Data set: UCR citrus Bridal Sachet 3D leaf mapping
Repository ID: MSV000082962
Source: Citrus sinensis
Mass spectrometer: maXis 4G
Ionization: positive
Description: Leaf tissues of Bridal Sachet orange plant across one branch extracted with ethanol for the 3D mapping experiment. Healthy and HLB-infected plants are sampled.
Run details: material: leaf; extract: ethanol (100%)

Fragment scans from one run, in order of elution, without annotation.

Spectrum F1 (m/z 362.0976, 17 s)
INTENSE [over 30%] at m/z 163.059,145.047,127.037,281.070,272.068,200.042.
MODERATE [5 to 30%] at m/z 164.062,279.039,97.021,85.024,362.097,180.082,191.038,243.036.

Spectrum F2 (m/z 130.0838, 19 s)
INTENSE [over 30%] at m/z 130.083.
MODERATE [5 to 30%] at m/z 84.075,102.088.
FAINT [up to 5%] at m/z 106.940,113.023.

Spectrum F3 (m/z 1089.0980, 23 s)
INTENSE [over 30%] at m/z 150.090,168.102.
MODERATE [5 to 30%] at m/z 151.094,169.104.
FAINT [up to 5%] at m/z 135.062,600.852,863.379,168.061,942.761,170.107,833.065.

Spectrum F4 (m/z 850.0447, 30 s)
INTENSE [over 30%] at m/z 808.005.
MODERATE [5 to 30%] at m/z 359.945,809.060,563.967,808.995,254.973,717.942,243.043,628.020,510.849,809.880,810.024,652.827,432.817.

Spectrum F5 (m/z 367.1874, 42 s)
INTENSE [over 30%] at m/z 367.189.
MODERATE [5 to 30%] at m/z 322.130,314.380,322.924,315.891,341.000,278.966,339.232,201.032,283.021,323.131,160.075,233.008,263.082.

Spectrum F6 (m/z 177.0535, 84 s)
INTENSE [over 30%] at m/z 177.052.
MODERATE [5 to 30%] at m/z 145.026,117.028,130.995,167.025,150.013,116.974,149.051,155.032,122.981,154.083.

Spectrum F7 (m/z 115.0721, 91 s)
INTENSE [over 30%] at m/z 115.072,97.062.
MODERATE [5 to 30%] at m/z 90.944,108.957,88.950.
FAINT [up to 5%] at m/z 100.938,98.052.

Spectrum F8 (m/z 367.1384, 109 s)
INTENSE [over 30%] at m/z 367.141,263.131.
MODERATE [5 to 30%] at m/z 126.996,330.243,308.164,335.050,202.954,254.118,365.186,147.046,207.066,334.059,203.079,226.083.

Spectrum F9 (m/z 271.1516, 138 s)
INTENSE [over 30%] at m/z 271.154.
MODERATE [5 to 30%] at m/z 247.085,163.071,150.098,266.906,84.951.
FAINT [up to 5%] at m/z 179.018,207.108,237.154,121.099,231.079,131.045,236.936,195.011.

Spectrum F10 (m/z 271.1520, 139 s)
INTENSE [over 30%] at m/z 271.153.
MODERATE [5 to 30%] at m/z 241.292,252.996,158.998,221.092,250.975,255.220,219.096,247.096,149.093,148.086,185.035.
FAINT [up to 5%] at m/z 109.095,235.176.

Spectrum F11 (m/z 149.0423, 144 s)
INTENSE [over 30%] at m/z 131.028,130.022,133.007,134.014.

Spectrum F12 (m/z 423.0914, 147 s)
INTENSE [over 30%] at m/z 423.094.
MODERATE [5 to 30%] at m/z 379.095,337.082,271.044.
FAINT [up to 5%] at m/z 204.046,227.009,332.055,157.113,205.038,185.046,145.046,319.066,185.004,272.046.

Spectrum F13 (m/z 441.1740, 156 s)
INTENSE [over 30%] at m/z 441.177.
MODERATE [5 to 30%] at m/z 397.181,367.893,337.152,423.155,421.130,377.025,245.064,417.066,203.045,364.951,399.077,135.114,439.086.

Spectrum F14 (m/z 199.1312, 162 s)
INTENSE [over 30%] at m/z 199.129.
MODERATE [5 to 30%] at m/z 107.948,164.020,76.923,174.984,180.995,135.946,158.972,194.981,128.948,177.956.
FAINT [up to 5%] at m/z 192.976.

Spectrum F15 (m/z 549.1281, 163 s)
INTENSE [over 30%] at m/z 549.130.
MODERATE [5 to 30%] at m/z 313.072,343.081,381.110,325.073,389.154,427.104,506.142,526.496,242.058,329.096,347.033,346.091,354.076.

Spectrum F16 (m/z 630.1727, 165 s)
INTENSE [over 30%] at m/z 303.085,476.118.
MODERATE [5 to 30%] at m/z 153.017,630.173,304.092,449.146,85.025,465.142,431.137,331.101,466.145,147.064,177.055,129.050.

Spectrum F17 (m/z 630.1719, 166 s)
INTENSE [over 30%] at m/z 303.085,476.116,630.175.
MODERATE [5 to 30%] at m/z 377.058,153.016,465.140,304.090,85.025,449.146,177.053,129.054,331.100,179.029,483.114.

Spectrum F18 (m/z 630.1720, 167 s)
INTENSE [over 30%] at m/z 303.088,465.143,449.147.
MODERATE [5 to 30%] at m/z 476.120,304.090,630.169,153.016,477.120,177.054,331.109,129.051,431.136,85.025,413.118.

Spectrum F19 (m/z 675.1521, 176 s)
INTENSE [over 30%] at m/z 675.159.
MODERATE [5 to 30%] at m/z 329.089,353.034,440.002,199.983,347.093,267.082,177.054,639.158,348.080,254.938,332.063,474.044,367.996.

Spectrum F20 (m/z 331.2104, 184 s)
INTENSE [over 30%] at m/z 331.212,329.195.
MODERATE [5 to 30%] at m/z 121.102,253.239,308.138,164.928,105.024,194.944,149.059,273.142,271.140,149.045,264.953,286.109.

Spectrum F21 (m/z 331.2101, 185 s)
INTENSE [over 30%] at m/z 331.213.
MODERATE [5 to 30%] at m/z 329.190,149.062,271.151,301.987,305.109,265.899,310.047,167.017,121.097,158.922,204.070,323.950,326.675.

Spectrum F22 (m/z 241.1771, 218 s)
INTENSE [over 30%] at m/z 241.176.
MODERATE [5 to 30%] at m/z 107.067,214.008,82.938.

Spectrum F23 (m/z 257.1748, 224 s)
INTENSE [over 30%] at m/z 257.171.
MODERATE [5 to 30%] at m/z 146.075,202.985,182.126,149.007,184.986.
FAINT [up to 5%] at m/z 255.257.

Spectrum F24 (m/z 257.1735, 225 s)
INTENSE [over 30%] at m/z 257.173.
MODERATE [5 to 30%] at m/z 210.932,151.046,121.100,133.026,169.023,165.023,237.011,249.028,167.021,223.036,184.056.

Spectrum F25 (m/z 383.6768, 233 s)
INTENSE [over 30%] at m/z 383.676.
MODERATE [5 to 30%] at m/z 374.680,368.670,313.145,306.143,262.086,319.115,219.070,182.010,255.006,295.194,341.174,352.166,282.836.

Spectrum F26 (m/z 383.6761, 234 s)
INTENSE [over 30%] at m/z 383.678.
MODERATE [5 to 30%] at m/z 374.665,107.048,196.956,333.174,339.862,274.098,298.121,368.664,164.945,232.048,258.006,260.094,319.068.

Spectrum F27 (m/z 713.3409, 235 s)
INTENSE [over 30%] at m/z 713.348.
MODERATE [5 to 30%] at m/z 685.347,256.144,381.198,483.917,527.258,458.805,154.071,686.364,518.721,257.064,371.095,448.201,516.950.

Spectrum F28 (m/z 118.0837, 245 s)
INTENSE [over 30%] at m/z 118.083.
MODERATE [5 to 30%] at m/z 90.011,94.939,100.070.

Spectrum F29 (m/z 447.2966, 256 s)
INTENSE [over 30%] at m/z 447.297.
MODERATE [5 to 30%] at m/z 444.958,445.279,295.084,128.943,188.032,440.790,237.019,393.232,442.039,369.287.

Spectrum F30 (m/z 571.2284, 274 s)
INTENSE [over 30%] at m/z 571.230,159.113,323.181.
MODERATE [5 to 30%] at m/z 177.124,267.134,526.497,115.051,117.066,527.239,324.175,526.994,147.053,446.038,97.027.

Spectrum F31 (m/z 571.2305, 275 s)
INTENSE [over 30%] at m/z 571.228.
MODERATE [5 to 30%] at m/z 323.182,159.110,526.513,177.128,291.128,324.186,334.958,325.027,314.139,147.113,500.978.
FAINT [up to 5%] at m/z 396.977,161.964.

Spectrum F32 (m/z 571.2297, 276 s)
INTENSE [over 30%] at m/z 571.235,323.173.
MODERATE [5 to 30%] at m/z 159.118,569.297,527.010,117.064,532.546,324.187,85.027,421.893,177.122,243.152,442.503,345.171.

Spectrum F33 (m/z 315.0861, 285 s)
INTENSE [over 30%] at m/z 315.089,282.047.
MODERATE [5 to 30%] at m/z 254.063,149.056,151.065,192.913,113.056,255.020,300.082,302.063,109.098,193.121,253.052,299.059.

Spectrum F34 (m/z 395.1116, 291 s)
INTENSE [over 30%] at m/z 395.113.
MODERATE [5 to 30%] at m/z 365.066,366.078.
FAINT [up to 5%] at m/z 137.956,322.397,219.004,227.017,373.989,332.217,363.954,236.896,268.125,380.082,158.914.

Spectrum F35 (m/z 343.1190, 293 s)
INTENSE [over 30%] at m/z 343.120,313.073.
MODERATE [5 to 30%] at m/z 284.068,312.067,330.077,314.076,285.079,328.095,181.013.
FAINT [up to 5%] at m/z 315.054,286.085,199.021,282.057,153.010.

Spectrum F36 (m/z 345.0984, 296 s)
INTENSE [over 30%] at m/z 345.100.
MODERATE [5 to 30%] at m/z 330.077,343.115,312.062,313.048,185.062,206.996,84.074,189.011,248.881,115.034,177.043,223.895,319.114.

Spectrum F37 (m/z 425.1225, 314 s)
INTENSE [over 30%] at m/z 425.125.
MODERATE [5 to 30%] at m/z 395.074,396.080,397.081,410.110.
FAINT [up to 5%] at m/z 252.954,193.143,189.968,307.865,377.979,351.052,268.879,302.939,349.030.

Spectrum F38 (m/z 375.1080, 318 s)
INTENSE [over 30%] at m/z 375.111,345.059.
MODERATE [5 to 30%] at m/z 373.255,327.051,316.112,250.906,338.984,342.371,369.021,149.056,220.968,317.064,373.138,344.059.

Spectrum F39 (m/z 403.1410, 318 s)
INTENSE [over 30%] at m/z 373.095,403.143.
MODERATE [5 to 30%] at m/z 388.115,374.096,325.893,330.072,240.953,375.083.
FAINT [up to 5%] at m/z 320.940,231.071,243.099,241.067,193.015,149.009.

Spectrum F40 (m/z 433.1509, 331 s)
INTENSE [over 30%] at m/z 433.153.
MODERATE [5 to 30%] at m/z 403.108,404.113,418.121,298.969,226.958.
FAINT [up to 5%] at m/z 345.046,415.258,251.216,343.032,131.050,133.084,80.947,97.058.

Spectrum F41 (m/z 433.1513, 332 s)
INTENSE [over 30%] at m/z 433.153,403.105.
MODERATE [5 to 30%] at m/z 387.073,205.088,404.112,203.107,357.104,321.055,123.118,282.987,369.856,332.088.
FAINT [up to 5%] at m/z 298.877,326.078.

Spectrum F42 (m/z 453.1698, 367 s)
INTENSE [over 30%] at m/z 453.165,451.214.
MODERATE [5 to 30%] at m/z 314.878,434.483,381.384,326.877,381.929,435.246,450.294,411.094.

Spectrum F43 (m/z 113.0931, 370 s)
INTENSE [over 30%] at m/z 113.092.
MODERATE [5 to 30%] at m/z 95.082,93.018,84.010,96.088.
FAINT [up to 5%] at m/z 99.020,89.074,100.939,90.942.

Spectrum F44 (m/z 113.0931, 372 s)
INTENSE [over 30%] at m/z 113.093.
MODERATE [5 to 30%] at m/z 93.017,84.009,106.025,100.003,90.943,107.954.

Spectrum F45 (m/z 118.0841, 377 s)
INTENSE [over 30%] at m/z 118.081.
MODERATE [5 to 30%] at m/z 98.013,114.033.

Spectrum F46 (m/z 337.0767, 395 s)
INTENSE [over 30%] at m/z 337.077.
FAINT [up to 5%] at m/z 318.925,225.087,169.016,232.999,300.033,281.010,167.030,247.010,187.027,297.001,274.903,318.186,306.295.

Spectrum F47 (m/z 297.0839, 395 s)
INTENSE [over 30%] at m/z 283.031,224.047,266.980,147.106,145.943,268.914.
MODERATE [5 to 30%] at m/z 226.918,227.021,115.070,121.001,232.929,209.008,281.050,207.050.

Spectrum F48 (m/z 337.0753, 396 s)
INTENSE [over 30%] at m/z 337.076.
MODERATE [5 to 30%] at m/z 274.998,335.046,151.006,282.979,264.096,275.199,228.059,229.896,256.977,80.946,274.890,335.126,306.910.

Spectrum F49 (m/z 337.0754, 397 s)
INTENSE [over 30%] at m/z 337.078.
MODERATE [5 to 30%] at m/z 200.883,149.008,280.938,265.126,300.032,332.848,333.926,207.092,263.012,319.119,298.971,315.202,204.911.

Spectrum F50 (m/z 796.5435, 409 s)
INTENSE [over 30%] at m/z 796.547.
MODERATE [5 to 30%] at m/z 133.083,233.193,178.117,89.055,222.149,586.414,386.860,333.158,212.139,175.091,495.293,329.056,779.511.

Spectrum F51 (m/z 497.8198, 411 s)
INTENSE [over 30%] at m/z 133.083,177.111,254.146,166.086,89.056,481.261,221.136,489.307,191.107,232.128,188.097,210.119,370.246.
MODERATE [5 to 30%] at m/z 486.833.

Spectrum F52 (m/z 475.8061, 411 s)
INTENSE [over 30%] at m/z 133.084,437.236,276.163,177.113,254.149,283.171,221.145,467.289,89.055,284.142,208.142,347.170,326.210,370.239.

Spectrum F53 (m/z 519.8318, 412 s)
INTENSE [over 30%] at m/z 133.084,89.057,177.110,254.144,370.238,210.115,221.141.
MODERATE [5 to 30%] at m/z 371.230,276.149,199.123,188.103,199.096,437.230,503.302.

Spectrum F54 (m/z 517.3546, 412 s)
INTENSE [over 30%] at m/z 89.056,133.084,230.146.
MODERATE [5 to 30%] at m/z 177.115,508.845,276.154,188.103,344.233,371.238,511.810,165.086,298.181,232.134,221.140.

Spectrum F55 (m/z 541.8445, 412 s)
INTENSE [over 30%] at m/z 133.084,177.113,89.056,221.139,232.132,530.849,533.330,210.118,155.101.
MODERATE [5 to 30%] at m/z 276.158,327.210,243.152,134.087,298.171.

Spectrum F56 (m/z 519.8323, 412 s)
INTENSE [over 30%] at m/z 133.084,89.055,177.111,221.140,166.092,232.130,243.154.
MODERATE [5 to 30%] at m/z 511.326,337.228,164.103,188.103,393.211,113.133,199.125.

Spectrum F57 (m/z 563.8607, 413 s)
INTENSE [over 30%] at m/z 133.084,89.056,177.111,276.158,555.842,481.265,563.856,552.871,555.350,295.694,252.162,553.364,221.134.
MODERATE [5 to 30%] at m/z 199.123.

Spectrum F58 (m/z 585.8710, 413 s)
INTENSE [over 30%] at m/z 89.056,133.083,577.353,254.145,155.100,177.106,221.133,131.069,583.396.
MODERATE [5 to 30%] at m/z 414.250,481.259,388.258,371.221,574.883.

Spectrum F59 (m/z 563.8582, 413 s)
INTENSE [over 30%] at m/z 177.109,133.085,188.101,89.056,221.146,210.118,555.347,276.169,432.284,563.856,320.190,552.866,555.847,155.098.

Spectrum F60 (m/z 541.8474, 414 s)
INTENSE [over 30%] at m/z 89.057,133.085,530.849,541.849,320.184,254.140,177.111,498.495,507.498,259.210,539.342,147.077,533.337,301.202.
